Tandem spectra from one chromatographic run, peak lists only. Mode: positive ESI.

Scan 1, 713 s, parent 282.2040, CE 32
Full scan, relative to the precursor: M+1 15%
m/e | Int.
:-: | :-:
250.1780 | 1000
282.2042 | 550

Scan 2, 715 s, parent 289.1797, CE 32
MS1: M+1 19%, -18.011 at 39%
m/e | Int.
:-: | :-:
71.0857 | 210
81.0337 | 156
91.0541 | 154
99.0806 | 277
117.0701 | 278
119.0860 | 206
129.0702 | 307
131.0856 | 480
141.0698 | 91
143.0858 | 239
145.0652 | 113
145.1006 | 183
147.0808 | 163
151.0768 | 96
151.1119 | 1000
155.0860 | 124
157.1013 | 92
159.0802 | 120
169.1018 | 137
173.0963 | 322
175.0758 | 209
187.0752 | 117
225.1654 | 121
229.1582 | 146
243.1739 | 400
247.1678 | 105
261.1841 | 331
271.1686 | 981

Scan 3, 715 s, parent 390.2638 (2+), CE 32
m/e | Int.
:-: | :-:
55.0544 | 405
72.0801 | 214
81.0700 | 473
83.0858 | 382
84.0805 | 637
114.1024 | 483
299.2003 | 319
302.1481 | 259
328.1633 | 249
331.2151 | 309
340.2208 | 535
344.2593 | 1000
346.1797 | 404
348.7427 | 225
349.2414 | 227
349.7379 | 243
358.1996 | 763
358.7453 | 257
363.2390 | 226
372.1552 | 346
372.2476 | 651
373.1659 | 416
376.1835 | 221
381.2514 | 763
381.7496 | 483
408.1763 | 389
445.2988 | 454
447.3209 | 236

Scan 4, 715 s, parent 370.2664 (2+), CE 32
m/e | Int.
:-: | :-:
60.0633 | 162
62.4922 | 148
72.0811 | 613
81.0703 | 352
121.1010 | 149
151.1126 | 174
299.2011 | 355
317.2131 | 272
334.2440 | 678
334.7510 | 228
343.2499 | 1000
343.7530 | 465
352.2631 | 818
352.7582 | 285
361.2606 | 549
387.3005 | 213
405.3064 | 250
438.1636 | 163

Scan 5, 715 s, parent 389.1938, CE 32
m/e | Int.
:-: | :-:
56.9651 | 309
81.0691 | 88
84.0796 | 134
157.0157 | 142
165.0215 | 90
182.9927 | 95
183.0311 | 157
201.0022 | 130
207.0310 | 129
209.0459 | 89
219.0663 | 78
221.0819 | 137
223.0991 | 126
237.1190 | 375
239.0929 | 121
247.0973 | 119
263.0530 | 115
265.1108 | 436
282.1115 | 101
283.1299 | 380
301.1482 | 704
319.1612 | 287
327.1644 | 559
345.1748 | 1000
357.2019 | 811
363.1778 | 116
371.1478 | 533
375.1757 | 410

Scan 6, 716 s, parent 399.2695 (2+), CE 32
m/e | Int.
:-: | :-:
67.0545 | 294
71.0857 | 256
72.0810 | 844
81.0700 | 518
83.0859 | 334
84.0808 | 1000
99.0809 | 225
109.0648 | 198
114.1029 | 537
299.2027 | 397
316.2269 | 236
322.2116 | 177
331.2169 | 186
348.7484 | 278
349.2504 | 396
357.7491 | 230
358.2535 | 266
363.2488 | 280
367.2616 | 233
372.2533 | 578
380.7749 | 209
381.2691 | 668
381.7588 | 220
390.2544 | 757
390.7603 | 400
446.3184 | 263
447.3290 | 253
463.3207 | 324

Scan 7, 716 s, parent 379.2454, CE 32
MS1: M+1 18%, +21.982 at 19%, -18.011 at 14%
m/e | Int.
:-: | :-:
67.0551 | 22
68.0809 | 23
133.0650 | 30
133.1042 | 26
157.1032 | 25
203.1423 | 43
273.2232 | 35
283.2047 | 50
301.2164 | 301
329.1448 | 34
347.1540 | 196
361.2394 | 82
365.1669 | 102
377.1868 | 30
379.2484 | 1000

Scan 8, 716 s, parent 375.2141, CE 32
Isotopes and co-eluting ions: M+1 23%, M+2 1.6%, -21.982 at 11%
m/e | Int.
:-: | :-:
357.2016 | 18
375.2137 | 1000

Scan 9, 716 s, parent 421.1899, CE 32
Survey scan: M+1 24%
m/e | Int.
:-: | :-:
56.9651 | 79
72.0812 | 47
139.0072 | 54
157.0176 | 52
165.0230 | 46
183.0335 | 56
195.0340 | 31
221.0889 | 46
223.1013 | 53
237.1203 | 168
239.0980 | 35
247.1028 | 50
264.1039 | 39
265.1117 | 185
282.1143 | 32
283.1306 | 147
301.1479 | 337
319.1571 | 131
327.1628 | 258
345.1738 | 476
363.1844 | 57
371.1527 | 158
389.1630 | 1000
403.2446 | 38
407.1741 | 558

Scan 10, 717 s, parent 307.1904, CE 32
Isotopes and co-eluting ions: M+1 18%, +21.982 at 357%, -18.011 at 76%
m/e | Int.
:-: | :-:
53.0390 | 143
81.0336 | 654
91.0544 | 207
105.0700 | 146
117.0702 | 387
129.0702 | 337
131.0858 | 307
141.0700 | 159
143.0859 | 491
145.0643 | 148
145.1018 | 432
147.0805 | 145
155.0852 | 195
159.0812 | 167
169.1007 | 205
171.0818 | 197
173.0967 | 212
175.0748 | 153
187.0755 | 202
189.0920 | 380
201.0908 | 171
225.1648 | 232
229.1591 | 145
243.1751 | 687
261.1852 | 158
271.1694 | 1000
289.1807 | 368
307.1936 | 732

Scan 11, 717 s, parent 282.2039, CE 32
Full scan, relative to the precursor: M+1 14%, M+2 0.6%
m/e | Int.
:-: | :-:
250.1778 | 1000
282.2042 | 625

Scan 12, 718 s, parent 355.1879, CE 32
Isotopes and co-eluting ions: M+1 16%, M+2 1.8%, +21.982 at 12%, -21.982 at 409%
m/e | Int.
:-: | :-:
230.1269 | 7
355.1880 | 1000

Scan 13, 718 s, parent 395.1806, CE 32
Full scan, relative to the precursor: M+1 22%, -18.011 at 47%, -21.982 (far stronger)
m/e | Int.
:-: | :-:
62.9819 | 117
77.9693 | 40
170.0316 | 26
183.0389 | 36
253.1162 | 24
335.1571 | 25
337.1789 | 57
353.1698 | 29
355.1857 | 59
359.1585 | 109
377.1695 | 706
395.1822 | 1000

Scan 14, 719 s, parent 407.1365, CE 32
m/e | Int.
:-: | :-:
72.9370 | 50
140.9840 | 59
181.9876 | 42
182.9951 | 64
184.0041 | 86
185.0095 | 47
241.0683 | 41
247.0442 | 137
263.0605 | 57
269.0972 | 41
279.0727 | 49
281.0698 | 85
303.0880 | 40
304.0965 | 44
315.1019 | 46
322.1036 | 49
327.1613 | 40
333.1163 | 45
343.1162 | 39
345.1623 | 65
351.1265 | 78
357.1881 | 172
361.1250 | 50
371.1307 | 422
375.2032 | 292
389.1407 | 802
393.2090 | 106
407.1366 | 1000

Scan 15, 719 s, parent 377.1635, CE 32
m/e | Int.
:-: | :-:
56.9652 | 170
199.0354 | 92
219.0368 | 91
229.0911 | 143
237.0442 | 292
247.1010 | 344
261.0809 | 209
265.1129 | 230
269.1140 | 347
279.0900 | 306
327.1284 | 88
345.1368 | 1000
349.1808 | 99
359.2230 | 480
363.1473 | 687
375.1778 | 109

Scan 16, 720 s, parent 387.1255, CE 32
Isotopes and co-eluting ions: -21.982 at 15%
m/e | Int.
:-: | :-:
55.0547 | 36
55.9348 | 42
69.0701 | 36
72.9374 | 69
81.0700 | 49
84.0809 | 45
91.0547 | 34
131.0852 | 31
144.9592 | 58
189.0355 | 66
199.0071 | 35
207.0106 | 49
223.0058 | 57
261.0583 | 50
279.0682 | 219
281.1909 | 54
297.0763 | 63
299.2013 | 65
323.2001 | 55
341.2116 | 63
343.1358 | 115
351.1947 | 101
355.1876 | 1000
361.1506 | 73
369.1159 | 75
369.2088 | 119
373.1698 | 389
387.1254 | 182

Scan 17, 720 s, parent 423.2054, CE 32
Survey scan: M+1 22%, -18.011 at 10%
m/e | Int.
:-: | :-:
165.0217 | 39
183.0332 | 34
221.0478 | 42
239.0598 | 32
247.1052 | 32
303.1634 | 112
321.1760 | 65
355.1584 | 93
373.1684 | 245
391.1793 | 1000
409.1897 | 250

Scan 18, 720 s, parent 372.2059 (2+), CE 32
m/e | Int.
:-: | :-:
55.0546 | 52
67.0541 | 63
69.0700 | 61
81.0700 | 85
93.0701 | 92
95.0856 | 59
105.0697 | 62
133.1014 | 57
147.1167 | 50
175.1134 | 61
193.1214 | 49
245.1888 | 70
263.2013 | 301
283.1464 | 85
299.2024 | 147
303.1654 | 218
317.2090 | 135
318.1881 | 74
321.1748 | 123
345.1871 | 59
354.1956 | 337
354.6977 | 136
355.1575 | 175
374.1742 | 122
391.1795 | 1000
392.1785 | 174
409.1882 | 164
410.1934 | 54

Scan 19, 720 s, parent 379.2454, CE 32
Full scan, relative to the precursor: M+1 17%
m/e | Int.
:-: | :-:
81.0703 | 47
95.0865 | 38
135.0049 | 85
161.0204 | 39
171.0409 | 38
199.0373 | 43
201.0535 | 59
213.0540 | 40
251.0665 | 40
269.1140 | 177
271.1329 | 69
295.1324 | 57
317.2109 | 49
347.1642 | 62
359.1836 | 76
361.1802 | 1000
361.2529 | 524
377.1911 | 499

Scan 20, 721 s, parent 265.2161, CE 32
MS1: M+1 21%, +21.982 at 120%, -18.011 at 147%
m/e | Int.
:-: | :-:
67.0544 | 479
69.0700 | 126
79.0545 | 206
81.0700 | 644
93.0700 | 499
95.0856 | 561
107.0857 | 525
109.1014 | 280
119.0857 | 116
121.1013 | 740
123.1166 | 150
131.0854 | 275
133.1010 | 113
135.0808 | 154
135.1171 | 330
137.1324 | 123
145.1013 | 204
149.0983 | 538
149.1316 | 107
163.1140 | 332
163.1500 | 149
167.1067 | 250
181.1232 | 302
195.1392 | 133
205.1963 | 274
229.1963 | 231
247.2074 | 244
265.2198 | 1000

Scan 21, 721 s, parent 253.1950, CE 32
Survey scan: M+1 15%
m/e | Int.
:-: | :-:
57.0704 | 14
81.0703 | 17
105.0709 | 14
117.0709 | 15
119.0864 | 14
129.0701 | 27
131.0852 | 28
141.0701 | 75
143.0853 | 29
145.1025 | 18
155.0858 | 123
157.1009 | 26
159.1191 | 18
169.1013 | 181
171.1160 | 35
173.1353 | 14
182.1108 | 14
183.0822 | 38
183.1166 | 232
185.1348 | 21
196.1271 | 15
197.0964 | 19
197.1325 | 164
199.1497 | 14
211.1483 | 93
225.1633 | 38
239.0621 | 15
253.1985 | 1000

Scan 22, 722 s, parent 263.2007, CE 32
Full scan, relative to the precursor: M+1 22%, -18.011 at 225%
m/e | Int.
:-: | :-:
57.0702 | 107
79.0547 | 95
81.0695 | 75
84.9595 | 65
91.0546 | 163
93.0700 | 186
95.0855 | 91
105.0700 | 313
107.0862 | 116
109.1011 | 78
119.0858 | 416
121.1012 | 127
131.0857 | 68
133.1015 | 332
135.1169 | 74
147.0811 | 160
147.1171 | 172
161.0959 | 153
161.1322 | 97
165.0928 | 85
175.1118 | 121
179.1102 | 149
193.1281 | 116
203.1798 | 470
207.1185 | 95
227.1790 | 81
245.1914 | 219
263.2036 | 1000

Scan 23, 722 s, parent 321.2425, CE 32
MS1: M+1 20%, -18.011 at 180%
m/e | Int.
:-: | :-:
67.0545 | 223
71.0856 | 68
81.0703 | 103
91.0549 | 61
93.0695 | 105
95.0856 | 119
99.0806 | 91
105.0699 | 109
107.0867 | 108
109.1015 | 235
117.0706 | 59
119.0859 | 82
121.1017 | 69
131.0862 | 101
133.1021 | 113
135.1171 | 57
145.1025 | 78
147.1175 | 114
159.1168 | 66
173.1329 | 112
175.1487 | 80
185.1353 | 54
187.1463 | 102
191.1433 | 61
205.1596 | 120
247.1672 | 54
285.2234 | 121
303.2325 | 1000

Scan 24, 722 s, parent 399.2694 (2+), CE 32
m/e | Int.
:-: | :-:
67.0543 | 245
81.0702 | 315
83.0852 | 190
84.0809 | 630
95.0858 | 201
114.1029 | 1000
143.0853 | 175
169.1002 | 160
299.2033 | 302
317.2133 | 206
331.2149 | 257
340.2487 | 394
349.2516 | 609
349.7514 | 206
358.2581 | 567
358.7574 | 271
363.2523 | 173
367.2597 | 198
372.2498 | 381
379.1856 | 232
381.2033 | 921
381.7613 | 192
388.2813 | 206
390.2585 | 779
390.7572 | 240
445.3064 | 177
447.3351 | 638
463.3194 | 258

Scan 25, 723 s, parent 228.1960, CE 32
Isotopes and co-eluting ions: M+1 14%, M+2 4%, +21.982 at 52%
m/e | Int.
:-: | :-:
55.0548 | 155
67.0545 | 242
69.0701 | 173
81.0700 | 409
83.0857 | 411
93.0698 | 116
95.0857 | 1000
97.1016 | 278
109.1014 | 659
111.0806 | 105
119.0862 | 165
123.1170 | 107
133.1009 | 221
137.0966 | 107
143.0852 | 147
144.0890 | 241
147.1174 | 102
151.1482 | 179
168.9256 | 599
169.1013 | 115
175.1484 | 863
183.1176 | 149
185.9283 | 364
186.9362 | 294
193.1591 | 444
203.9386 | 592
211.1698 | 166
213.9595 | 120

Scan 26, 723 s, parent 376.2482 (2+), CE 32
m/e | Int.
:-: | :-:
94.0462 | 157
314.2222 | 194
330.2419 | 125
358.2065 | 1000

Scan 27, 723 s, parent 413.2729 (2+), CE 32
m/e | Int.
:-: | :-:
70.0652 | 58
72.0812 | 81
81.0697 | 48
83.0857 | 47
99.0804 | 44
114.1028 | 248
191.1072 | 51
299.2023 | 41
301.1418 | 117
323.2224 | 152
323.7224 | 58
345.2169 | 67
364.2611 | 200
364.7626 | 91
373.2682 | 287
373.7679 | 127
381.1974 | 47
382.2766 | 133
382.7695 | 60
386.2632 | 86
386.7546 | 53
394.7578 | 62
395.2635 | 181
395.7583 | 74
403.7639 | 70
404.2693 | 338
404.7728 | 155
413.2728 | 1000

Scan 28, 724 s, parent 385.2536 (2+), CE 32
m/e | Int.
:-: | :-:
81.0697 | 382
83.0854 | 379
84.0809 | 1000
91.0538 | 288
95.0863 | 209
107.0496 | 469
131.0860 | 267
133.0652 | 223
147.1129 | 219
151.1125 | 320
203.1434 | 228
229.0556 | 267
279.1735 | 298
297.1818 | 439
299.2013 | 322
317.2057 | 227
326.2235 | 246
335.2290 | 434
335.7367 | 217
339.1948 | 479
344.2428 | 694
353.1701 | 696
358.2351 | 339
367.2007 | 622
367.7437 | 254
371.1907 | 719
376.2450 | 425
435.2832 | 567

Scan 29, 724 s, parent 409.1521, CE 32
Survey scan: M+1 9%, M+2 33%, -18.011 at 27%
m/e | Int.
:-: | :-:
56.9645 | 151
84.0803 | 113
140.9839 | 155
154.9989 | 84
157.0154 | 103
166.9992 | 107
169.0132 | 107
179.0007 | 95
185.0099 | 116
191.0357 | 100
205.0883 | 162
223.1007 | 393
231.0660 | 102
247.0609 | 124
249.0756 | 190
265.0734 | 218
267.0877 | 231
301.1413 | 88
303.1600 | 119
329.1402 | 824
333.1690 | 137
347.1512 | 1000
363.1442 | 95
365.1593 | 245
373.1692 | 242
377.1790 | 90
391.1793 | 904
395.2048 | 115

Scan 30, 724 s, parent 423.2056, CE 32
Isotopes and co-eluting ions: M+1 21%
m/e | Int.
:-: | :-:
56.9651 | 144
105.0013 | 37
205.0902 | 320
221.0856 | 31
223.1007 | 347
241.1134 | 34
283.1364 | 89
285.1533 | 110
301.1474 | 78
303.1632 | 126
311.1711 | 100
329.1409 | 737
347.1523 | 458
355.1611 | 61
365.1566 | 47
369.2091 | 35
373.1693 | 169
387.2185 | 133
391.1793 | 1000
405.2246 | 41
409.1902 | 946

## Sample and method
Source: Homo sapiens
Acquired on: Thermo Q Exactive HF-X Orbitrap
Material: seminal plasma
Birth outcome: Live birth
Clinical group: low semen quality
This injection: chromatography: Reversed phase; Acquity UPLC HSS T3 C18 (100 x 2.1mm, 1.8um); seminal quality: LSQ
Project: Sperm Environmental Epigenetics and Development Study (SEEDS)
